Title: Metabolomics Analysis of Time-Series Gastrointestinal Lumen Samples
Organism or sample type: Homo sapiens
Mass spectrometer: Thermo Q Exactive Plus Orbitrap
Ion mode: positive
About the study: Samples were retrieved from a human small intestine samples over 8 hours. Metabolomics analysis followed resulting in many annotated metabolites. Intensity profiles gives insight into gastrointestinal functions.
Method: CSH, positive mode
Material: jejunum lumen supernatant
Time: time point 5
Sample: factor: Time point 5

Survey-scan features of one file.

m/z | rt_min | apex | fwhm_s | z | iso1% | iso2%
789.5981 | 8.87 | 1.9e5 | 5 | 1 | 70 | -
214.1495 | 8.88 | 7.2e5 | 6 | - | - | -
158.0351 | 8.88 | 1.2e5 | 2 | - | - | -
215.1058 | 8.88 | 1.1e5 | 10 | - | - | -
214.0289 | 8.89 | 2.2e5 | 4 | - | - | -
786.8428 | 8.89 | 1.0e5 | 2 | - | - | -
431.9189 | 8.91 | 1.3e5 | 3 | - | - | -
241.2230 | 8.92 | 1.2e5 | 5 | - | - | -
215.0359 | 8.92 | 9.9e4 | 9 | - | - | -
140.9978 | 8.93 | 1.2e5 | 12 | - | - | -
180.1602 | 8.94 | 1.3e5 | 10 | - | - | -
214.1218 | 8.94 | 1.3e5 | 3 | - | - | -
336.2314 | 8.94 | 1.0e5 | 5 | - | - | -
214.1447 | 8.95 | 4.9e5 | 2 | - | - | -
196.1599 | 8.95 | 1.6e5 | 6 | - | - | -
158.0198 | 8.95 | 1.3e5 | 10 | - | - | -
626.3512 | 8.96 | 1.5e5 | 6 | - | - | -
318.2416 | 8.97 | 4.4e5 | 180 | - | - | -
214.0297 | 8.98 | 4.4e5 | 4 | - | - | -
332.2210 | 9.00 | 1.0e5 | 12 | - | - | -
533.5283 | 9.01 | 3.9e5 | 5 | 1 | 37 | -
214.9577 | 9.01 | 2.0e5 | 10 | - | - | -
213.2284 | 9.01 | 1.8e5 | 4 | - | - | -
198.9574 | 9.01 | 1.2e5 | 2 | - | - | -
744.8540 | 9.01 | 1.1e5 | 4 | - | - | -
252.0467 | 9.02 | 2.2e5 | 15 | - | - | -
196.1598 | 9.04 | 1.8e5 | 14 | - | - | -
217.0989 | 9.04 | 1.2e5 | 7 | - | - | -
170.0277 | 9.04 | 1.0e5 | 3 | - | - | -
214.0334 | 9.04 | 7.4e5 | 20 | - | - | -
865.6922 | 9.04 | 1.7e5 | 5 | - | - | -
214.0747 | 9.06 | 6.6e5 | 138 | - | - | -
213.2283 | 9.06 | 2.0e5 | 2 | - | - | -
214.1487 | 9.07 | 7.3e5 | 11 | - | - | -
142.9967 | 9.07 | 3.0e5 | 134 | - | - | -
214.0675 | 9.07 | 1.9e5 | 8 | - | - | -
214.1165 | 9.07 | 1.6e5 | 7 | - | - | -
159.0271 | 9.07 | 1.4e5 | 10 | - | - | -
214.1095 | 9.07 | 3.0e5 | 13 | - | - | -
196.1811 | 9.07 | 1.7e5 | 11 | - | - | -
